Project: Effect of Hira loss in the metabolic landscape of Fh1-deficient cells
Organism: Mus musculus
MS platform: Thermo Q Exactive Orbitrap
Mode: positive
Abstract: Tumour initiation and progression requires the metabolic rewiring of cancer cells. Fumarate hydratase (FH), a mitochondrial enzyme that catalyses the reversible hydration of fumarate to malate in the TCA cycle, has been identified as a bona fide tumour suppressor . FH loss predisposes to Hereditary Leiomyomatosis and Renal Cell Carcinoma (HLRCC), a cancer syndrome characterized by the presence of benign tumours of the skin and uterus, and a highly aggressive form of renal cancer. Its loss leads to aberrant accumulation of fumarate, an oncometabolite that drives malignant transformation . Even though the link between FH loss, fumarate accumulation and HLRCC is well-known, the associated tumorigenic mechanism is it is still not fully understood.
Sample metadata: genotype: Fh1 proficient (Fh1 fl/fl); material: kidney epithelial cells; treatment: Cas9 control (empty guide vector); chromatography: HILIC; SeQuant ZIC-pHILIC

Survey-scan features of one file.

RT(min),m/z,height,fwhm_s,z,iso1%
3.54,339.620,4.4e5,17,-,-
3.54,421.199,3.9e5,15,-,-
3.54,410.182,3.4e5,6,-,-
3.54,249.123,3.0e5,13,-,-
3.56,212.084,1.7e6,70,-,-
3.56,212.109,7.2e5,25,-,-
3.56,656.251,4.2e5,25,-,-
3.56,151.123,3.7e5,24,-,-
3.56,425.178,3.4e5,20,-,-
3.56,281.140,3.3e5,6,-,-
3.56,201.087,3.2e5,10,-,-
3.56,101.060,2.7e5,10,-,-
3.58,382.200,1.1e6,34,-,-
3.58,98.983,3.8e5,9,-,-
3.58,212.077,3.7e5,19,-,-
3.58,139.098,3.7e5,8,-,-
3.58,298.114,3.6e5,12,-,-
3.58,447.160,2.6e5,18,-,-
3.60,88.076,1.3e6,5,-,-
3.60,252.997,6.1e5,23,-,-
3.60,167.101,5.7e5,28,-,-
3.60,275.103,3.4e5,22,-,-
3.60,235.154,2.3e5,20,-,-
3.62,299.160,2.5e5,8,-,-
3.64,428.275,1.1e6,15,-,-
3.66,315.158,1.0e6,16,1,12
3.66,158.081,5.9e5,16,-,-
3.66,227.139,4.9e5,32,-,-
3.66,284.196,3.1e5,15,-,-
3.68,202.217,7.9e5,19,-,-
3.68,372.065,4.6e5,13,-,-
3.68,374.062,4.4e5,15,-,-
3.68,98.983,4.2e5,14,-,-
3.68,253.129,3.9e5,16,-,-
3.68,414.259,3.8e5,16,-,-
3.68,212.112,3.2e5,22,-,-
3.68,156.138,2.8e5,22,-,-
3.68,140.011,2.5e5,13,-,-
3.68,178.122,2.4e5,16,-,-
3.68,275.258,2.4e5,13,-,-
3.68,392.287,2.4e5,22,-,-
3.68,486.280,2.3e5,15,-,-
3.70,79.021,1.9e6,15,-,-
3.70,262.165,1.1e6,16,1,13
3.70,190.957,3.8e5,21,-,-
3.70,198.124,3.3e5,10,-,-
3.70,177.054,2.7e5,19,-,-
3.70,118.081,2.7e5,9,-,-
3.70,229.118,2.4e5,16,-,-
3.70,240.170,2.2e5,13,-,-
3.72,212.081,7.0e5,70,-,-
3.72,159.028,4.3e5,9,-,-
3.72,429.278,2.6e5,15,-,-
3.72,165.102,2.4e5,19,-,-
3.72,146.081,2.2e5,24,-,-
3.74,112.076,3.1e5,10,-,-
3.76,228.098,1.6e6,15,1,12
3.76,88.076,1.5e6,24,-,-
3.76,268.140,1.3e6,9,-,-
3.76,144.102,1.1e6,14,-,-
3.76,111.055,5.5e5,30,-,-
3.76,136.062,2.8e5,22,-,-
3.76,261.159,2.7e5,16,-,-
3.76,240.109,2.4e5,7,-,-
3.76,242.158,2.3e5,17,-,-
3.76,407.205,2.3e5,57,-,-
3.78,148.097,2.5e6,10,1,6
3.78,365.206,7.6e5,145,1,24
3.78,187.127,2.9e5,24,-,-
3.78,185.128,2.7e5,20,-,-
3.78,289.139,2.7e5,17,-,-
3.78,154.086,2.4e5,6,-,-
3.78,228.195,2.4e5,13,-,-
3.80,212.085,1.5e6,46,-,-
3.80,212.117,2.4e5,37,-,-
3.82,323.174,3.2e5,23,-,-
3.82,205.143,2.9e5,24,-,-
3.83,245.149,2.7e5,15,-,-
3.83,718.572,2.5e5,9,-,-
3.83,535.301,2.3e5,8,-,-
3.85,112.051,2.1e6,13,-,-
3.85,76.076,1.1e6,12,-,-
3.85,439.185,5.9e5,10,-,-
3.85,161.092,5.5e5,16,-,-
3.85,318.300,4.8e5,10,-,-
3.85,402.212,3.5e5,10,-,-
3.85,201.123,2.8e5,21,-,-
3.85,127.086,2.4e5,46,-,-
3.85,96.064,2.3e5,22,-,-
3.85,243.149,2.3e5,12,-,-
3.85,167.082,2.2e5,8,-,-
3.85,256.165,2.2e5,5,-,-
3.85,444.222,2.2e5,7,-,-
3.87,129.102,1.7e6,12,-,-
3.87,210.079,2.4e5,16,-,-
3.89,132.094,1.0e6,15,-,-
3.89,193.155,5.9e5,9,-,-
3.89,98.984,4.2e5,14,-,-
3.89,132.061,2.5e5,7,-,-
3.91,109.076,2.5e5,31,-,-
3.93,505.221,7.2e5,59,-,-
3.93,261.144,6.6e5,16,-,-
3.93,130.123,4.3e5,92,-,-
3.93,371.236,4.2e5,5,-,-
3.93,87.093,3.6e5,12,-,-
3.93,462.096,3.2e5,9,-,-
3.93,578.441,3.1e5,10,-,-
3.93,236.073,3.0e5,10,-,-
3.95,220.101,6.1e5,15,-,-
3.95,193.095,5.2e5,13,-,-
3.95,344.192,4.6e5,9,-,-
3.97,133.099,2.2e6,14,-,-
3.97,350.192,7.3e5,13,-,-
3.99,118.082,6.8e5,18,-,-
3.99,444.270,6.0e5,38,-,-
3.99,201.087,2.9e5,10,-,-
3.99,784.583,2.7e5,17,-,-
4.01,241.079,2.1e6,13,-,-
4.01,132.109,1.5e6,14,-,-
4.03,452.167,3.1e5,7,-,-
4.03,106.086,2.6e5,13,-,-
4.03,202.071,2.4e5,18,-,-
4.05,132.097,2.7e6,20,-,-
4.05,209.092,1.3e6,13,-,-
4.05,358.186,2.2e5,35,-,-
4.07,192.065,2.5e5,6,-,-
4.08,188.111,2.3e5,9,-,-
4.10,118.081,2.0e6,13,-,-
4.10,171.076,1.7e6,20,-,-
4.10,150.077,9.6e5,12,-,-
4.10,193.133,5.4e5,9,-,-
4.10,98.983,3.8e5,13,-,-
4.10,116.071,3.4e5,8,-,-
4.10,414.259,2.5e5,9,-,-
4.10,380.336,2.3e5,8,-,-
4.12,88.076,1.5e6,12,-,-
4.12,537.165,4.8e5,12,-,-
4.12,84.044,4.5e5,14,-,-
4.12,168.069,3.7e5,9,-,-
4.12,405.199,3.2e5,8,-,-
4.12,148.060,3.1e5,10,-,-
4.12,183.078,2.8e5,14,-,-
4.12,105.074,2.8e5,12,-,-
4.12,316.284,2.7e5,9,-,-
4.12,139.050,2.7e5,10,-,-
4.12,170.118,2.6e5,6,-,-
4.12,235.154,2.6e5,10,-,-
4.12,136.062,2.3e5,10,-,-
4.14,128.071,3.6e5,12,-,-
4.14,198.124,2.5e5,14,-,-
4.16,217.118,9.7e5,12,-,-
4.16,428.275,6.5e5,10,-,-
4.16,118.071,6.0e5,13,-,-
4.16,191.102,3.4e5,12,-,-
4.16,190.097,3.3e5,21,-,-
4.16,285.180,3.1e5,7,-,-
4.16,177.054,2.7e5,7,-,-
4.16,522.378,2.5e5,43,-,-
4.16,299.160,2.5e5,23,-,-
4.18,315.158,6.2e5,14,-,-
4.18,141.113,4.0e5,9,-,-
4.18,158.154,3.0e5,5,-,-
4.18,249.185,2.6e5,9,-,-
4.20,118.101,6.7e5,7,-,-
4.20,144.065,3.8e5,5,-,-
4.20,323.174,3.3e5,6,-,-
4.20,169.097,3.0e5,5,-,-
4.22,140.011,2.9e5,7,-,-
4.22,758.220,2.8e5,14,-,-
4.24,331.201,3.8e5,16,-,-
4.26,141.066,7.9e5,17,-,-
4.28,118.095,8.0e5,12,-,-
4.30,323.138,8.6e5,10,-,-
4.30,176.139,8.0e5,21,-,-
4.30,132.112,5.6e5,10,-,-
4.30,86.093,4.5e5,15,-,-
4.30,410.183,3.8e5,15,-,-
4.32,174.132,7.4e5,14,-,-
4.32,288.191,7.2e5,17,-,-
4.32,87.093,5.0e5,5,-,-
4.32,115.075,4.5e5,10,-,-
4.32,338.160,4.2e5,14,-,-
4.32,519.291,3.5e5,14,-,-
4.33,133.099,2.1e6,13,-,-
4.33,370.233,1.4e6,45,-,-
4.33,80.050,5.9e5,13,-,-
4.33,211.069,5.8e5,12,-,-
4.33,320.181,4.9e5,9,-,-
4.35,134.109,1.1e6,14,-,-
4.35,371.217,8.6e5,30,-,-
4.35,506.205,6.8e5,35,-,-
4.35,212.079,5.2e5,20,-,-
4.35,82.065,4.0e5,9,-,-
4.37,458.102,9.0e5,43,-,-
4.37,193.095,6.7e5,13,-,-
4.37,746.603,3.0e5,13,-,-
4.39,272.125,8.7e5,16,-,-
4.39,460.099,8.5e5,43,-,-
4.39,215.102,4.3e5,17,-,-
4.39,359.217,3.4e5,16,-,-
